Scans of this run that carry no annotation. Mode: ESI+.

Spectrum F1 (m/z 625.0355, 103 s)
main peaks [>15%]:
622.029	623.032
other peaks [<15%]:
393.971	413.977	455.987	475.993	477.990	540.006	541.009	558.016

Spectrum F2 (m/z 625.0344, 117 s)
main peaks [>15%]:
622.029	623.032
other peaks [<15%]:
393.971	413.978	455.987	475.994	477.990	540.006	541.009	558.016

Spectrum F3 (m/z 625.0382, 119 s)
main peaks [>15%]:
622.029	623.032
other peaks [<15%]:
393.970	413.978	455.989	475.994	477.990	540.006	541.009	558.017

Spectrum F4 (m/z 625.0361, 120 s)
main peaks [>15%]:
622.029	623.032
other peaks [<15%]:
393.971	413.976	455.987	475.995	477.990	540.005	541.008	558.017

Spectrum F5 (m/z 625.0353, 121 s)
main peaks [>15%]:
622.029	623.032
other peaks [<15%]:
393.971	415.973	455.988	475.994	477.989	540.006	541.007	558.016

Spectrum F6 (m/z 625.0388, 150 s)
main peaks [>15%]:
622.029	623.032
other peaks [<15%]:
393.970	413.977	415.973	455.988	475.994	477.989	540.005	558.017

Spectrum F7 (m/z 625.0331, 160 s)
main peaks [>15%]:
622.029	623.032
other peaks [<15%]:
393.972	413.977	455.989	475.993	477.991	540.005	541.011	558.016

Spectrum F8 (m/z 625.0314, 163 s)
main peaks [>15%]:
622.029	623.032
other peaks [<15%]:
393.971	415.973	455.988	475.994	477.990	540.006	541.009	558.018

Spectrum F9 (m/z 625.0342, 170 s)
main peaks [>15%]:
622.029	623.032
other peaks [<15%]:
393.971	413.976	415.973	455.987	475.994	477.989	540.006	558.017

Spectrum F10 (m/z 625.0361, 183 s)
main peaks [>15%]:
622.029	623.032
other peaks [<15%]:
393.970	413.976	415.971	455.987	475.994	477.989	540.006	558.015

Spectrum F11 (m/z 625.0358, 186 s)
main peaks [>15%]:
622.029	623.031
other peaks [<15%]:
393.970	413.978	415.972	455.987	475.994	477.989	540.006	558.016

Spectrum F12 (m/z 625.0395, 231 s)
main peaks [>15%]:
622.029	623.031
other peaks [<15%]:
393.971	415.972	455.988	475.993	477.989	540.005	541.008	558.017

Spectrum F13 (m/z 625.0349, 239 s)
main peaks [>15%]:
622.029	623.031
other peaks [<15%]:
393.970	413.977	415.973	455.987	475.993	477.989	540.006	558.017

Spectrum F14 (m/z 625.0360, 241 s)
main peaks [>15%]:
622.029	623.032
other peaks [<15%]:
393.972	413.978	415.972	455.987	475.993	477.990	540.006	558.016

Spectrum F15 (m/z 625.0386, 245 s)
main peaks [>15%]:
622.029	623.031
other peaks [<15%]:
393.971	413.977	415.973	455.987	475.993	477.989	540.006	558.017

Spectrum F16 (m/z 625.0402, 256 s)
main peaks [>15%]:
622.029	623.031
other peaks [<15%]:
393.970	415.972	455.988	475.993	477.989	540.006	541.008	558.016

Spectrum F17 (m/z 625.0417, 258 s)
main peaks [>15%]:
622.029	623.032
other peaks [<15%]:
393.971	413.978	455.987	475.993	477.989	540.006	541.009	558.017

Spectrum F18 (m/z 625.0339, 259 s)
main peaks [>15%]:
622.029	623.031
other peaks [<15%]:
393.970	415.972	455.988	475.993	477.989	540.006	541.009	558.016

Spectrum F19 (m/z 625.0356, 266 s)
main peaks [>15%]:
622.029	623.032
other peaks [<15%]:
393.971	415.973	455.987	475.994	477.990	540.006	541.009	558.017

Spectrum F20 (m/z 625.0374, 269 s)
main peaks [>15%]:
622.029	623.031
other peaks [<15%]:
393.970	413.977	415.973	455.987	475.993	477.989	540.005	558.017

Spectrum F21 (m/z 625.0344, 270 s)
main peaks [>15%]:
622.029	623.032
other peaks [<15%]:
393.972	413.978	415.972	455.988	475.993	477.990	540.007	558.016

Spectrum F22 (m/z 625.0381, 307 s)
main peaks [>15%]:
622.029	623.032
other peaks [<15%]:
393.971	413.977	415.972	455.988	475.994	477.989	540.006	558.016

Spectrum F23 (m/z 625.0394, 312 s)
main peaks [>15%]:
622.029	623.032
other peaks [<15%]:
393.970	415.972	455.987	475.993	477.990	540.006	541.008	558.016

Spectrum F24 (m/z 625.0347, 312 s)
main peaks [>15%]:
622.029	623.031
other peaks [<15%]:
393.969	415.973	455.987	475.993	477.988	540.005	541.008	558.016

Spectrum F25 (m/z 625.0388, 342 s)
main peaks [>15%]:
622.029	623.032
other peaks [<15%]:
393.971	415.972	455.988	475.993	477.990	540.006	541.010	558.016

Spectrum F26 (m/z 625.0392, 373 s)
main peaks [>15%]:
622.029	623.032
other peaks [<15%]:
393.971	413.976	415.972	455.988	475.993	477.989	540.006	558.016

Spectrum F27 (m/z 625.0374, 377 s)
main peaks [>15%]:
622.029	623.032
other peaks [<15%]:
393.971	413.977	415.972	455.989	475.995	477.990	540.006	558.017

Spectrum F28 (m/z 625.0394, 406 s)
main peaks [>15%]:
622.029	623.032
other peaks [<15%]:
393.971	413.978	455.989	475.994	477.990	540.006	541.007	558.016

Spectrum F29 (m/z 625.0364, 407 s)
main peaks [>15%]:
622.029	623.032
other peaks [<15%]:
393.971	415.974	455.988	475.993	477.988	540.006	541.008	558.016

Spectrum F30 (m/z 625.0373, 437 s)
main peaks [>15%]:
622.029	623.032
other peaks [<15%]:
393.971	415.972	455.988	475.993	477.989	540.006	541.008	558.017

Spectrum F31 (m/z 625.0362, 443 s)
main peaks [>15%]:
622.029	623.031
other peaks [<15%]:
393.971	413.976	415.971	455.988	475.993	477.990	540.006	558.016

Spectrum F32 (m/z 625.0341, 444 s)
main peaks [>15%]:
622.029	623.032
other peaks [<15%]:
393.970	415.973	455.988	475.993	477.989	540.006	541.009	558.017

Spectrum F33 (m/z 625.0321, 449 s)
main peaks [>15%]:
622.029	623.032
other peaks [<15%]:
393.970	413.977	415.974	455.989	475.994	477.989	540.006	558.017

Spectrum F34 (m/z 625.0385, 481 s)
main peaks [>15%]:
622.029	623.031
other peaks [<15%]:
393.971	415.973	455.987	475.994	477.991	540.006	541.008	558.016

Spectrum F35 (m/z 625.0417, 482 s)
main peaks [>15%]:
622.029	623.032
other peaks [<15%]:
393.970	415.973	455.988	475.993	477.989	540.006	541.008	558.017

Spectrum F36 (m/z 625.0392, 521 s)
main peaks [>15%]:
622.029	623.032
other peaks [<15%]:
393.970	413.977	455.987	475.995	477.990	540.006	541.009	558.017

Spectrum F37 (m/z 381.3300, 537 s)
main peaks [>15%]:
184.074	236.238
other peaks [<15%]:
124.999	129.053	184.034	237.237

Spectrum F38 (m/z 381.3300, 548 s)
main peaks [>15%]:
184.073	236.237
other peaks [<15%]:
124.999	163.150	185.076	237.243

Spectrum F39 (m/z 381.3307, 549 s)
main peaks [>15%]:
184.073	236.237
other peaks [<15%]:
86.099	125.000	185.078	237.241

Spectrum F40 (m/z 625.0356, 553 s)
main peaks [>15%]:
622.029	623.032
other peaks [<15%]:
393.971	415.973	455.988	475.994	477.990	540.006	541.009	558.017

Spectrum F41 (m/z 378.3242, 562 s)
main peaks [>15%]:
184.072
other peaks [<15%]:
125.001	185.078	236.236

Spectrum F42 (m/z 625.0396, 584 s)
main peaks [>15%]:
622.029	623.032
other peaks [<15%]:
393.971	415.974	455.987	475.993	477.990	540.006	541.008	558.017

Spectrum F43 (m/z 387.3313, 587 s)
main peaks [>15%]:
124.999	184.074	236.238	250.254
other peaks [<15%]:
86.096	149.022	185.079	237.243	251.250	264.266

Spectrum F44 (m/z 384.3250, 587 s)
main peaks [>15%]:
184.073	236.238
other peaks [<15%]:
86.098	125.000	185.077	237.239	250.252

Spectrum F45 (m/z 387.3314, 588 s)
main peaks [>15%]:
124.999	184.074	236.237	250.252
other peaks [<15%]:
86.097	93.070	185.076	237.243	251.257	264.267

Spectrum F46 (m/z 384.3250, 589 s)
main peaks [>15%]:
125.000	184.073	236.238
other peaks [<15%]:
86.098	185.077	237.237	250.254	251.258	264.271

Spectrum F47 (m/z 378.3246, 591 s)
main peaks [>15%]:
184.073	236.236
other peaks [<15%]:
86.097	98.986	125.002	184.042	237.241	250.254

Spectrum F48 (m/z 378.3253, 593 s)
main peaks [>15%]:
184.074	236.238
other peaks [<15%]:
82.067	124.998	185.074	237.243	250.253

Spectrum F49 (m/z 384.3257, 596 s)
main peaks [>15%]:
125.000	184.073	236.237
other peaks [<15%]:
82.067	86.096	185.074	237.239	250.256	251.256	264.269

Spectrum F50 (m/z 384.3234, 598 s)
main peaks [>15%]:
184.073	236.238
other peaks [<15%]:
82.067	86.097	125.001	185.079	237.242	250.255	340.358	354.373

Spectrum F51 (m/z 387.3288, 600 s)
main peaks [>15%]:
125.000	184.074	236.238
other peaks [<15%]:
86.097	185.078	237.239	250.252	251.257	264.271	354.372

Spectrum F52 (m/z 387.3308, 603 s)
main peaks [>15%]:
125.000	184.073	236.237	250.253
other peaks [<15%]:
86.097	185.077	237.241	251.257	264.267	354.371

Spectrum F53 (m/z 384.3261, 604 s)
main peaks [>15%]:
125.000	184.073	236.237
other peaks [<15%]:
86.097	185.076	237.243	250.252	251.261	264.269	354.372

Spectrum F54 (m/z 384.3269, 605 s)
main peaks [>15%]:
184.073	236.237
other peaks [<15%]:
82.066	86.097	123.118	125.001	185.077	237.242	250.253	251.252

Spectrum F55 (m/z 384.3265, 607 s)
main peaks [>15%]:
184.073	236.238
other peaks [<15%]:
86.097	109.101	124.999	126.009	185.077	237.238	250.253	251.257

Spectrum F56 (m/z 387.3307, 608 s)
main peaks [>15%]:
184.074	236.237
other peaks [<15%]:
82.065	86.096	124.999	185.076	237.242	250.254	264.270	354.375

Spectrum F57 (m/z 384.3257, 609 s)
main peaks [>15%]:
124.999	184.072	236.238	250.250
other peaks [<15%]:
82.066	95.087	185.077	237.245	251.259	264.271

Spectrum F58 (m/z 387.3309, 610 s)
main peaks [>15%]:
124.999	184.073	236.237
other peaks [<15%]:
86.097	185.076	237.241	250.255	251.255	264.268	354.374

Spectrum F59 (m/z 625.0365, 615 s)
main peaks [>15%]:
622.029	623.032
other peaks [<15%]:
393.971	415.971	455.987	475.993	477.989	540.006	541.008	558.017

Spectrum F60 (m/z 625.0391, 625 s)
main peaks [>15%]:
622.029	623.032
other peaks [<15%]:
393.970	415.972	455.987	475.994	477.989	540.006	541.008	558.016

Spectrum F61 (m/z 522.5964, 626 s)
main peaks [>15%]:
522.599
other peaks [<15%]:
165.094	191.140

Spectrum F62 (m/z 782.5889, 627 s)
main peaks [>15%]:
184.073	263.237	307.264	472.256
other peaks [<15%]:
133.086	245.228	308.268	472.754	603.369	743.487

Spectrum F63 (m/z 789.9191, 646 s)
main peaks [>15%]:
184.073	263.236	307.263
other peaks [<15%]:
133.086	144.076	166.089	177.114	185.079	245.226	308.268

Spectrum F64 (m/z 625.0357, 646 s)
main peaks [>15%]:
622.029	623.032
other peaks [<15%]:
393.971	415.973	455.988	475.994	477.989	540.006	541.008	558.017

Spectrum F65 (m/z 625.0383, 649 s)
main peaks [>15%]:
622.029	623.032
other peaks [<15%]:
393.971	413.978	415.972	455.988	475.994	477.989	540.006	558.017

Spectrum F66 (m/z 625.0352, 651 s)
main peaks [>15%]:
622.029	623.032
other peaks [<15%]:
393.971	413.977	415.973	455.987	475.994	477.990	540.006	558.016

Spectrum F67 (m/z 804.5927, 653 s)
main peaks [>15%]:
245.228	263.235	307.263	308.267
other peaks [<15%]:
123.115	133.087	165.127	184.075	494.268	765.506

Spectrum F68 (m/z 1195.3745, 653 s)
main peaks [>15%]:
263.238	307.263	308.268	614.384	921.521	1195.376
other peaks [<15%]:
177.112	245.224	309.273	922.524

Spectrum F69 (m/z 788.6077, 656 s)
main peaks [>15%]:
133.087	184.073	263.236	307.262	308.268
other peaks [<15%]:
111.118	166.091	177.115	245.223	788.610

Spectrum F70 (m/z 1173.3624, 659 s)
main peaks [>15%]:
245.225	263.240	307.263	308.267	877.502	1173.357
other peaks [<15%]:
264.239	281.246	592.378	592.880

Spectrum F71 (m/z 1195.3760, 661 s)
main peaks [>15%]:
263.238	307.264	308.265	921.527	1195.368
other peaks [<15%]:
133.084	245.227	264.241	281.247	614.389

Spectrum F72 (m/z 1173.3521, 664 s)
main peaks [>15%]:
263.237	281.249	307.264	308.267	877.501	1173.360
other peaks [<15%]:
133.084	245.229	592.380	592.888

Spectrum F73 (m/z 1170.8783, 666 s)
main peaks [>15%]:
245.226	263.238	281.243	307.262	308.267	592.375	592.877	877.496
other peaks [<15%]:
166.089	878.504

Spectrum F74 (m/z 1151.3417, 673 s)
main peaks [>15%]:
245.227	263.241	307.262	308.265	1151.344
other peaks [<15%]:
89.061	833.474	834.479	1139.727	1140.737

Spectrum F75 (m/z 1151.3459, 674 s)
main peaks [>15%]:
245.226	263.236	307.263	308.267	1151.349
other peaks [<15%]:
133.086	570.377	833.463	834.478	1139.733

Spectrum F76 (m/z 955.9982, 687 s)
main peaks [>15%]:
263.237	307.261	308.268	309.278	953.218	956.001
other peaks [<15%]:
133.087	245.225	838.502	952.722

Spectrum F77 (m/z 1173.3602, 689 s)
main peaks [>15%]:
263.236	307.263	877.496	1173.357
other peaks [<15%]:
245.226	281.248	308.267	592.379	592.882	878.508

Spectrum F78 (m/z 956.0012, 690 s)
main peaks [>15%]:
133.089	245.225	263.237	307.263	308.266	309.275	952.727	953.230	953.733	956.004

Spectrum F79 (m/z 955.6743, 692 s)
main peaks [>15%]:
263.237	307.263	308.267	309.277	952.721	953.229	953.734	955.668
other peaks [<15%]:
245.228	838.500

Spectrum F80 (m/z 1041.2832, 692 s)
main peaks [>15%]:
263.238	307.263	308.267	1041.278
other peaks [<15%]:
245.226	309.271	310.282	613.345	1037.708	1039.394

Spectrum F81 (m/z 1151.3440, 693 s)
main peaks [>15%]:
263.237	307.262	1151.346
other peaks [<15%]:
245.226	281.250	308.266	570.370	570.867	833.473	1139.730

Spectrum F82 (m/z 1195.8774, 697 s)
main peaks [>15%]:
245.229	263.238	307.263	308.269	1195.873
other peaks [<15%]:
281.248	614.392	614.896	921.517	922.528

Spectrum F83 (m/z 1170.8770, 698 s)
main peaks [>15%]:
245.225	263.237	307.263	308.268	592.380	877.499
other peaks [<15%]:
264.241	281.246	592.883	878.498

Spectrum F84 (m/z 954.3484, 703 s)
main peaks [>15%]:
263.238	307.264	308.266	309.276	952.723
other peaks [<15%]:
245.225	838.497	839.006	839.515	951.018

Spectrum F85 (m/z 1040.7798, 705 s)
main peaks [>15%]:
245.227	263.239	307.263	308.269	1040.771
other peaks [<15%]:
133.092	613.337	1038.041	1038.734	1039.054

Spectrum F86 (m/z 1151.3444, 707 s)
main peaks [>15%]:
263.236	307.263	1151.346
other peaks [<15%]:
264.241	308.265	570.365	833.473	834.476	1139.720	1140.742

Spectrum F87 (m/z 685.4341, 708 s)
main peaks [>15%]:
685.436
other peaks [<15%]:
307.268

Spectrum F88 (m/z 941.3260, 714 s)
main peaks [>15%]:
263.236	307.263	941.320
other peaks [<15%]:
245.222	264.239	308.268	309.279	816.500	817.497	840.010

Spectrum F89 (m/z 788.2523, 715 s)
main peaks [>15%]:
184.073	263.238	307.262	321.239	472.258	601.478	603.372	603.868	743.490	744.489

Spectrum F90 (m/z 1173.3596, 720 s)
main peaks [>15%]:
307.263	1173.358
other peaks [<15%]:
245.226	263.239	308.265	592.380	592.881	877.498	878.498	1171.821

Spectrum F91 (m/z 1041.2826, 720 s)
main peaks [>15%]:
263.236	307.264	1039.731	1041.278
other peaks [<15%]:
245.225	307.216	308.270	613.333	1038.387	1039.387

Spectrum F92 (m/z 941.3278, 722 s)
main peaks [>15%]:
263.236	307.263	308.267	941.329
other peaks [<15%]:
133.084	161.135	245.229	816.499	816.991	838.492

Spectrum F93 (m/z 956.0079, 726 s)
main peaks [>15%]:
263.237	307.264	308.267	309.279	952.734	953.229	953.732	955.997
other peaks [<15%]:
133.087	954.231

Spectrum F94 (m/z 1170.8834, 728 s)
main peaks [>15%]:
245.226	263.238	307.263	308.267	877.496
other peaks [<15%]:
133.087	281.244	592.378	592.884	878.496

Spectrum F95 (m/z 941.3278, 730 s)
main peaks [>15%]:
263.236	307.261	308.267	941.325
other peaks [<15%]:
133.079	177.111	245.229	309.274	839.011	847.563

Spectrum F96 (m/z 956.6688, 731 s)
main peaks [>15%]:
263.237	307.264	308.268	838.506	953.226	953.720	956.672
other peaks [<15%]:
860.518	952.724	954.236

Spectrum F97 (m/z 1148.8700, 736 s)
main peaks [>15%]:
245.227	263.238	307.263	308.267	570.371	833.468	1139.727
other peaks [<15%]:
281.246	570.865	834.480

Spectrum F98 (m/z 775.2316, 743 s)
main peaks [>15%]:
307.265	771.644	772.650	773.655	775.230
other peaks [<15%]:
133.084	453.324	515.320	581.350	721.479

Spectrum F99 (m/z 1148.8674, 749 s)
main peaks [>15%]:
245.225	263.237	307.263	308.268	570.367	833.471	834.479	1139.738
other peaks [<15%]:
281.247	1140.731

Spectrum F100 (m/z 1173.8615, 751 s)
main peaks [>15%]:
307.263	1173.860
other peaks [<15%]:
245.227	263.236	281.245	308.266	592.378	592.883	877.505	1171.813

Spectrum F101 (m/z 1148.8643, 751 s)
main peaks [>15%]:
245.226	263.235	281.247	307.263	308.266	570.369	570.872	833.471	1139.737
other peaks [<15%]:
1140.727

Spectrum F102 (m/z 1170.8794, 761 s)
main peaks [>15%]:
263.237	307.263	308.266	592.381	877.505
other peaks [<15%]:
179.143	245.226	281.249	592.891	878.498

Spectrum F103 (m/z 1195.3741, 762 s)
main peaks [>15%]:
307.264	1195.375
other peaks [<15%]:
133.093	144.079	179.143	245.226	263.236	281.248	308.268	921.520

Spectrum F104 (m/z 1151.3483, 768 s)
main peaks [>15%]:
307.264	1151.346
other peaks [<15%]:
245.225	263.237	281.249	308.264	570.367	833.468	834.473	1139.735

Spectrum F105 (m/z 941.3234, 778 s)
main peaks [>15%]:
133.087	263.237	307.262	308.268	309.278	941.329
other peaks [<15%]:
245.225	816.496	817.007	817.507

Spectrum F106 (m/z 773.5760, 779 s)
main peaks [>15%]:
263.233	307.262	321.243	450.242	581.359	581.865	601.471	721.477	721.982	771.646

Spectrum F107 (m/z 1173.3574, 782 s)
main peaks [>15%]:
307.264	1173.360
other peaks [<15%]:
245.229	263.237	281.246	308.268	592.377	592.886	877.497	1171.817

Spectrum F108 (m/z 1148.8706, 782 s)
main peaks [>15%]:
245.227	263.236	281.247	307.263	308.267	570.367	833.471	1139.732
other peaks [<15%]:
133.088	834.481

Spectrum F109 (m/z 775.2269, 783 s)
main peaks [>15%]:
184.074	307.265	321.238	450.245	581.355	581.862	721.477	721.979	775.227
other peaks [<15%]:
450.744

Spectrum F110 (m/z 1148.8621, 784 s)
main peaks [>15%]:
245.225	263.237	281.245	307.263	308.268	570.368	833.471	834.477	1139.725
other peaks [<15%]:
570.869

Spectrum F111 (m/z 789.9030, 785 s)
main peaks [>15%]:
184.073	263.238	307.264	472.256	603.373	743.493	789.903
other peaks [<15%]:
409.290	559.338	743.990

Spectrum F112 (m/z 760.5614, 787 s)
main peaks [>15%]:
184.073	263.236	307.265	760.554
other peaks [<15%]:
245.224	428.230	559.345	699.465	699.960	701.394

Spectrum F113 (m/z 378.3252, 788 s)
main peaks [>15%]:
125.001	184.073	236.238
other peaks [<15%]:
82.067	86.094	185.077	237.238	250.256

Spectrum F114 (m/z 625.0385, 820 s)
main peaks [>15%]:
622.029	623.032
other peaks [<15%]:
393.971	415.972	455.986	475.994	477.990	540.006	541.007	558.016

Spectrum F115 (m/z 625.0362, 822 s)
main peaks [>15%]:
622.029	623.032
other peaks [<15%]:
393.971	413.977	415.972	455.987	475.993	477.990	540.005	558.017

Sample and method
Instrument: maXis
Method: no injection blank
Run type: blank
Study: GFOP - Food - Plate15 grain
